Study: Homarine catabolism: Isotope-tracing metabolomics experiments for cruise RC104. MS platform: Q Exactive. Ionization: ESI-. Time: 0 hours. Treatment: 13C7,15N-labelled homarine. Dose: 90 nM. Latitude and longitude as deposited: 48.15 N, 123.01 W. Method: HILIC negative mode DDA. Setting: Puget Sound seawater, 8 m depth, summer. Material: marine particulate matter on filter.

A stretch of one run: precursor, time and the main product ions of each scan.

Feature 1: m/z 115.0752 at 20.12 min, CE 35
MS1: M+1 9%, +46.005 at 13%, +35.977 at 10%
<peaks>
115.0752 : 1.000
74.9926 : 0.517
73.0394 : 0.181
71.0489 : 0.141
71.0126 : 0.091
89.0131 : 0.077
59.0126 : 0.072
65.0132 : 0.067
64.0075 : 0.035
</peaks>

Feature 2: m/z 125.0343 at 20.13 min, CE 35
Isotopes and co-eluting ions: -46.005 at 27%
<peaks>
67.0289 : 1.000
125.0347 : 0.768
65.9973 : 0.280
58.0287 : 0.272
82.0286 : 0.233
69.0336 : 0.226
96.8631 : 0.222
82.8773 : 0.201
84.0172 : 0.193
52.9028 : 0.184
62.0076 : 0.170
</peaks>

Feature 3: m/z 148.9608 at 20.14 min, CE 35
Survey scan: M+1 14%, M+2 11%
<peaks>
148.9609 : 1.000
74.9926 : 0.581
106.0398 : 0.030
75.9933 : 0.015
</peaks>

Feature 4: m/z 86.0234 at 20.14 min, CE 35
<peaks>
86.0235 : 1.000
72.6481 : 0.050
73.8228 : 0.047
83.4138 : 0.047
</peaks>

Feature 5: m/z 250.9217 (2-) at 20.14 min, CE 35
<peaks>
268.9648 : 1.000
276.9430 : 0.510
224.9421 : 0.365
237.9320 : 0.247
216.4767 : 0.192
215.9369 : 0.182
214.9257 : 0.151
224.9538 : 0.140
216.4372 : 0.134
250.9218 : 0.121
232.9369 : 0.118
232.9534 : 0.116
225.4426 : 0.114
237.9034 : 0.100
237.9440 : 0.099
74.9926 : 0.092
238.4330 : 0.090
259.9262 : 0.090
</peaks>

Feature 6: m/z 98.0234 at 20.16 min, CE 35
<peaks>
98.0235 : 1.000
70.0286 : 0.041
80.0241 : 0.035
66.0085 : 0.020
80.0129 : 0.020
</peaks>

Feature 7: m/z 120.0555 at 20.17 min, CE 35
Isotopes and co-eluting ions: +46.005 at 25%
<peaks>
120.0556 : 1.000
94.9918 : 0.127
65.0133 : 0.048
79.0289 : 0.033
93.0080 : 0.021
105.0320 : 0.017
65.9973 : 0.010
93.0445 : 0.008
90.0086 : 0.007
62.9660 : 0.007
</peaks>

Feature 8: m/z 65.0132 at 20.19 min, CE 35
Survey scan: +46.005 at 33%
<peaks>
65.0133 : 1.000
64.0055 : 0.018
64.9690 : 0.007
</peaks>

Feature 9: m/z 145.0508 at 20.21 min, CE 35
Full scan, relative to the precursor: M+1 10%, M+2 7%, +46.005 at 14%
<peaks>
118.0399 : 1.000
145.0510 : 0.464
77.0133 : 0.119
64.0180 : 0.050
65.0133 : 0.045
75.8828 : 0.029
70.9291 : 0.022
</peaks>

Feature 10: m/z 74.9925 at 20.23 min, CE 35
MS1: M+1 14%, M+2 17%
<peaks>
74.9926 : 1.000
</peaks>

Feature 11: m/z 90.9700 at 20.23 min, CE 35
<peaks>
90.9701 : 1.000
74.9895 : 0.102
50.0024 : 0.086
59.9661 : 0.011
64.0180 : 0.010
64.0154 : 0.008
70.0386 : 0.007
58.0376 : 0.007
</peaks>

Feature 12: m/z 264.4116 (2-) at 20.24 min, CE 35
<peaks>
290.9223 : 1.000
237.9320 : 0.887
225.4429 : 0.796
224.9426 : 0.772
238.4326 : 0.747
251.4219 : 0.717
238.9312 : 0.676
225.9416 : 0.620
250.9225 : 0.564
308.9332 : 0.481
215.9371 : 0.377
259.9275 : 0.377
216.4378 : 0.363
251.9208 : 0.344
216.9365 : 0.270
229.4272 : 0.261
264.4103 : 0.210
74.9926 : 0.204
</peaks>

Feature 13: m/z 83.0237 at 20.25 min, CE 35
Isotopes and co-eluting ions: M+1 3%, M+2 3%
<peaks>
83.0238 : 1.000
65.0133 : 0.014
56.0003 : 0.007
68.0004 : 0.005
</peaks>

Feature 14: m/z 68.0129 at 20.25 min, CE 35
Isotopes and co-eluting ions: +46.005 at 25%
<peaks>
68.0129 : 1.000
50.0024 : 0.383
65.9973 : 0.033
</peaks>

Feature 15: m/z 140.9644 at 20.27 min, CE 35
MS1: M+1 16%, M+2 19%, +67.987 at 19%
<peaks>
74.9925 : 1.000
63.9612 : 0.049
75.9933 : 0.023
</peaks>

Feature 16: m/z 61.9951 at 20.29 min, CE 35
<peaks>
61.9872 : 1.000
61.9952 : 0.465
60.9919 : 0.008
</peaks>

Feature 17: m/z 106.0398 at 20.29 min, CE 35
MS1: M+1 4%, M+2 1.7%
<peaks>
106.0398 : 1.000
65.0133 : 0.149
64.0180 : 0.105
</peaks>

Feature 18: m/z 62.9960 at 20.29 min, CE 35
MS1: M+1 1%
<peaks>
62.9961 : 1.000
60.9920 : 0.008
</peaks>

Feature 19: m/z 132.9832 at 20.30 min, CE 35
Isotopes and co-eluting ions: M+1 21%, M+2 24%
<peaks>
132.9832 : 1.000
74.9925 : 0.088
91.0289 : 0.033
65.0133 : 0.024
106.0399 : 0.021
93.0001 : 0.018
67.0288 : 0.010
92.0323 : 0.007
82.0397 : 0.006
106.0285 : 0.006
64.0180 : 0.005
</peaks>

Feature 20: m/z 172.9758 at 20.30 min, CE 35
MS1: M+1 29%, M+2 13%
<peaks>
132.9833 : 1.000
172.9760 : 0.864
74.9926 : 0.507
154.9589 : 0.497
132.0556 : 0.098
90.9700 : 0.088
146.0350 : 0.071
65.0132 : 0.067
91.0288 : 0.043
133.9839 : 0.037
131.0814 : 0.035
119.0239 : 0.033
106.0398 : 0.032
131.0352 : 0.025
81.0445 : 0.023
67.0289 : 0.022
105.0444 : 0.022
146.0715 : 0.021
</peaks>

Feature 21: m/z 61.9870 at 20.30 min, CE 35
<peaks>
61.9872 : 1.000
61.9952 : 0.470
60.9920 : 0.008
</peaks>

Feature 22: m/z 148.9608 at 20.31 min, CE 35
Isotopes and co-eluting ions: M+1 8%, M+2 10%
<peaks>
148.9609 : 1.000
74.9926 : 0.611
106.0398 : 0.037
122.0348 : 0.015
75.9934 : 0.013
</peaks>

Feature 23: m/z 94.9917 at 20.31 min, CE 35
<peaks>
94.9918 : 1.000
76.9688 : 0.802
58.9707 : 0.021
68.0130 : 0.017
</peaks>

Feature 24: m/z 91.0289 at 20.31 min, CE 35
<peaks>
91.0290 : 1.000
50.0024 : 0.237
74.9896 : 0.228
59.9661 : 0.031
64.0181 : 0.026
52.0351 : 0.016
72.8986 : 0.015
72.9677 : 0.015
72.9909 : 0.014
66.9912 : 0.014
</peaks>

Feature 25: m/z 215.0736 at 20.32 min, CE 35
<peaks>
215.0737 : 1.000
66.9648 : 0.228
149.1155 : 0.146
148.9609 : 0.137
65.9570 : 0.109
147.0999 : 0.084
93.0528 : 0.047
144.0081 : 0.047
142.9964 : 0.042
143.9997 : 0.040
174.9405 : 0.040
92.0494 : 0.030
138.0385 : 0.028
132.9833 : 0.025
74.9926 : 0.023
192.9510 : 0.022
158.0073 : 0.020
159.0109 : 0.018
</peaks>

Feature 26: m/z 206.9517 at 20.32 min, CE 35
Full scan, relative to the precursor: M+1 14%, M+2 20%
<peaks>
206.9518 : 1.000
132.9832 : 0.072
74.9925 : 0.009
</peaks>

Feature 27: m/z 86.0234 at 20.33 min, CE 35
<peaks>
86.0235 : 1.000
81.8728 : 0.040
</peaks>

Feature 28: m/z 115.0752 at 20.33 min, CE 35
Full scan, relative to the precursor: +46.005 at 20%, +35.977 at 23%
<peaks>
115.0753 : 1.000
74.9926 : 0.504
73.0395 : 0.227
71.0490 : 0.183
89.0133 : 0.055
59.0126 : 0.048
71.0127 : 0.046
107.1111 : 0.043
</peaks>

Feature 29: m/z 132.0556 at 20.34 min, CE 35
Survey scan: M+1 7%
<peaks>
91.0289 : 1.000
132.0556 : 0.902
67.0289 : 0.676
105.0446 : 0.327
81.0446 : 0.214
74.9926 : 0.175
65.0133 : 0.156
64.0180 : 0.073
50.0024 : 0.045
77.0133 : 0.040
130.0399 : 0.032
90.0165 : 0.031
58.0286 : 0.031
59.0127 : 0.025
90.0337 : 0.021
</peaks>

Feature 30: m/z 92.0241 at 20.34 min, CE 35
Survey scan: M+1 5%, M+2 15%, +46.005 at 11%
<peaks>
65.0133 : 1.000
92.0241 : 0.623
50.0024 : 0.069
</peaks>

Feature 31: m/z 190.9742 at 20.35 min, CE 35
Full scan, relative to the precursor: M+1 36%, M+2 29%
<peaks>
190.9742 : 1.000
164.9386 : 0.030
132.9832 : 0.016
150.9585 : 0.014
90.9701 : 0.011
74.9926 : 0.006
108.0556 : 0.006
</peaks>

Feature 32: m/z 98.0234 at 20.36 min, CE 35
<peaks>
98.0235 : 1.000
66.0086 : 0.049
80.0130 : 0.033
68.0242 : 0.024
70.0285 : 0.022
80.0240 : 0.021
63.9631 : 0.018
63.9681 : 0.016
</peaks>

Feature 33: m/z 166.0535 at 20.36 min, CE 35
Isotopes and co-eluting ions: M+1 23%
<peaks>
166.0536 : 1.000
79.9561 : 0.508
124.0506 : 0.135
97.0394 : 0.078
81.0446 : 0.059
74.9926 : 0.055
139.0505 : 0.054
82.0398 : 0.046
65.0132 : 0.035
80.9639 : 0.032
123.0553 : 0.030
109.0396 : 0.029
124.0870 : 0.026
83.0238 : 0.025
125.0345 : 0.025
90.0084 : 0.023
83.0431 : 0.022
138.0666 : 0.020
</peaks>

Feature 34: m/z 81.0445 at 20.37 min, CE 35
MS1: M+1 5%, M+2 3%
<peaks>
81.0446 : 1.000
65.0133 : 0.176
64.0181 : 0.041
63.9806 : 0.009
78.9578 : 0.007
60.9131 : 0.007
68.9495 : 0.007
</peaks>

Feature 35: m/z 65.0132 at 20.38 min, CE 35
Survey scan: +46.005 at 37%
<peaks>
65.0133 : 1.000
64.0054 : 0.022
</peaks>

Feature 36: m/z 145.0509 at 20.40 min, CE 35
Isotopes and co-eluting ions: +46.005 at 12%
<peaks>
118.0400 : 1.000
145.0509 : 0.397
77.0132 : 0.084
65.0132 : 0.076
64.0180 : 0.041
104.0243 : 0.035
70.0262 : 0.034
105.0444 : 0.030
70.0459 : 0.030
107.1366 : 0.027
</peaks>

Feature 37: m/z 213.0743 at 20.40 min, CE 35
<peaks>
213.0779 : 1.000
64.9690 : 0.216
149.1155 : 0.115
63.9612 : 0.097
147.0998 : 0.073
142.0041 : 0.053
141.0006 : 0.039
93.0527 : 0.033
92.0493 : 0.031
157.0150 : 0.026
136.0427 : 0.026
137.0463 : 0.017
65.9684 : 0.016
148.1121 : 0.014
156.0116 : 0.013
66.9648 : 0.009
146.0965 : 0.008
</peaks>

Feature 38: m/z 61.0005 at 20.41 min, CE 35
<peaks>
60.9918 : 1.000
</peaks>

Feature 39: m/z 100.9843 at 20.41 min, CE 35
<peaks>
74.9926 : 1.000
58.0286 : 0.951
56.9945 : 0.545
60.9920 : 0.247
96.9135 : 0.175
58.9182 : 0.163
50.0412 : 0.157
</peaks>

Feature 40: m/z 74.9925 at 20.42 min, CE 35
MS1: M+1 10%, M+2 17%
<peaks>
74.9926 : 1.000
</peaks>

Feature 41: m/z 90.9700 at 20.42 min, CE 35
<peaks>
90.9701 : 1.000
74.9895 : 0.105
50.0024 : 0.095
59.9661 : 0.011
64.0181 : 0.008
53.8939 : 0.007
70.9650 : 0.006
</peaks>

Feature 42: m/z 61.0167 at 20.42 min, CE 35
<peaks>
60.9919 : 1.000
</peaks>

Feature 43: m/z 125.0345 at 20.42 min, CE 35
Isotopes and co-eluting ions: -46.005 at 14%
<peaks>
125.0344 : 1.000
67.0290 : 0.677
65.9974 : 0.541
58.0286 : 0.288
81.0446 : 0.217
104.8668 : 0.180
87.9056 : 0.176
72.9189 : 0.164
72.9347 : 0.152
107.1164 : 0.143
95.9115 : 0.137
</peaks>

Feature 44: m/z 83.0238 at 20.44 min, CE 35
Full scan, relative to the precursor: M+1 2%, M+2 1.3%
<peaks>
83.0238 : 1.000
65.0133 : 0.014
68.0004 : 0.011
</peaks>

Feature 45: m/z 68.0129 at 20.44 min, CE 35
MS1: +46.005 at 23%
<peaks>
68.0129 : 1.000
50.0024 : 0.353
65.9973 : 0.031
</peaks>

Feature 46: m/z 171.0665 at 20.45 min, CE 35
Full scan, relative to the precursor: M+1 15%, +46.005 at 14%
<peaks>
171.0667 : 1.000
65.0133 : 0.448
144.0557 : 0.437
105.0446 : 0.249
89.0133 : 0.199
130.0399 : 0.197
129.0447 : 0.103
81.0446 : 0.065
127.0753 : 0.059
106.0398 : 0.059
117.0446 : 0.048
144.0193 : 0.047
148.9608 : 0.038
91.0287 : 0.033
145.0516 : 0.026
131.0351 : 0.023
54.9359 : 0.020
100.1013 : 0.020
</peaks>

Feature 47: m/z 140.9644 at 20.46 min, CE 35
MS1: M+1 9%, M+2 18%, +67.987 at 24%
<peaks>
74.9926 : 1.000
63.9613 : 0.064
</peaks>

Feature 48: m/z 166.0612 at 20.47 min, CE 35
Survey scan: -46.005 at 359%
<peaks>
79.9561 : 1.000
124.0507 : 0.171
74.9926 : 0.135
97.0396 : 0.131
81.0446 : 0.128
80.9639 : 0.122
82.0399 : 0.119
65.0132 : 0.075
139.0502 : 0.061
125.0349 : 0.058
67.0290 : 0.057
123.0554 : 0.050
109.0396 : 0.050
122.0241 : 0.042
80.9157 : 0.041
95.0238 : 0.040
90.0085 : 0.038
122.0316 : 0.038
</peaks>

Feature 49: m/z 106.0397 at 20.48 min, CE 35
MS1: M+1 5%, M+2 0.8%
<peaks>
106.0398 : 1.000
65.0133 : 0.164
64.0180 : 0.115
79.0288 : 0.010
</peaks>

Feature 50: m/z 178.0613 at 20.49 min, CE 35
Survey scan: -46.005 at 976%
<peaks>
178.0611 : 1.000
109.0397 : 0.781
151.0506 : 0.743
61.9871 : 0.598
136.0507 : 0.592
119.0241 : 0.578
82.0399 : 0.416
65.9973 : 0.348
110.0235 : 0.347
160.0509 : 0.306
150.0661 : 0.293
137.0345 : 0.278
65.0132 : 0.271
158.2039 : 0.258
120.0555 : 0.255
161.8928 : 0.250
107.0240 : 0.248
116.0429 : 0.241
</peaks>

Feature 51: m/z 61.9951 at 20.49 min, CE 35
<peaks>
61.9871 : 1.000
61.9952 : 0.453
60.9919 : 0.008
</peaks>

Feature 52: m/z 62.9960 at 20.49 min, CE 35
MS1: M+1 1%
<peaks>
62.9961 : 1.000
</peaks>

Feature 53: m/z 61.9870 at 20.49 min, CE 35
<peaks>
61.9871 : 1.000
61.9952 : 0.443
60.9919 : 0.007
</peaks>

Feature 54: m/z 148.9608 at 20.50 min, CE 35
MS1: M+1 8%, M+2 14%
<peaks>
148.9609 : 1.000
74.9926 : 0.624
106.0399 : 0.041
75.9934 : 0.016
65.9973 : 0.013
</peaks>

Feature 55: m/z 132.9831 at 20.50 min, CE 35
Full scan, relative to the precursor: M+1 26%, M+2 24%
<peaks>
132.9833 : 1.000
74.9926 : 0.084
91.0290 : 0.027
93.0001 : 0.025
106.0400 : 0.025
65.0133 : 0.023
67.0289 : 0.010
92.0323 : 0.008
105.0447 : 0.006
92.0241 : 0.006
82.0399 : 0.006
</peaks>

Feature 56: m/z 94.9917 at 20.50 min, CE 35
<peaks>
94.9918 : 1.000
76.9688 : 0.776
68.0129 : 0.018
</peaks>

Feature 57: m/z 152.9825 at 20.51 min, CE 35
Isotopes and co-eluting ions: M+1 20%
<peaks>
152.9826 : 1.000
74.9925 : 0.039
134.9594 : 0.030
94.9918 : 0.019
111.0554 : 0.014
78.9578 : 0.012
134.9719 : 0.011
82.0286 : 0.011
111.0185 : 0.010
66.0085 : 0.008
123.0191 : 0.007
81.0445 : 0.006
58.0286 : 0.006
128.0338 : 0.006
109.0394 : 0.006
67.0289 : 0.005
</peaks>

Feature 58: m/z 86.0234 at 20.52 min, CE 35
<peaks>
86.0235 : 1.000
70.2023 : 0.048
58.5864 : 0.048
61.9641 : 0.044
63.2766 : 0.043
57.5559 : 0.039
73.2466 : 0.039
63.8258 : 0.038
</peaks>

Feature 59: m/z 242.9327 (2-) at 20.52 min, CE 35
<peaks>
207.9482 : 1.000
229.9322 : 0.904
218.2294 : 0.607
208.4491 : 0.502
74.9926 : 0.433
194.9584 : 0.357
229.4336 : 0.335
216.9426 : 0.325
230.4321 : 0.306
216.9539 : 0.304
251.9381 : 0.295
216.9260 : 0.282
195.4590 : 0.254
229.9429 : 0.217
94.9917 : 0.203
76.9902 : 0.188
230.4442 : 0.170
157.0512 : 0.158
</peaks>

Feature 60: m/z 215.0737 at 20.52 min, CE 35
<peaks>
215.0736 : 1.000
66.9648 : 0.230
149.1155 : 0.136
65.9570 : 0.115
148.9609 : 0.112
147.0998 : 0.083
143.9997 : 0.055
93.0527 : 0.041
144.0080 : 0.040
142.9963 : 0.040
174.9403 : 0.034
92.0493 : 0.030
192.9514 : 0.026
138.0386 : 0.026
139.0419 : 0.024
159.0108 : 0.022
132.9832 : 0.018
74.9925 : 0.018
</peaks>
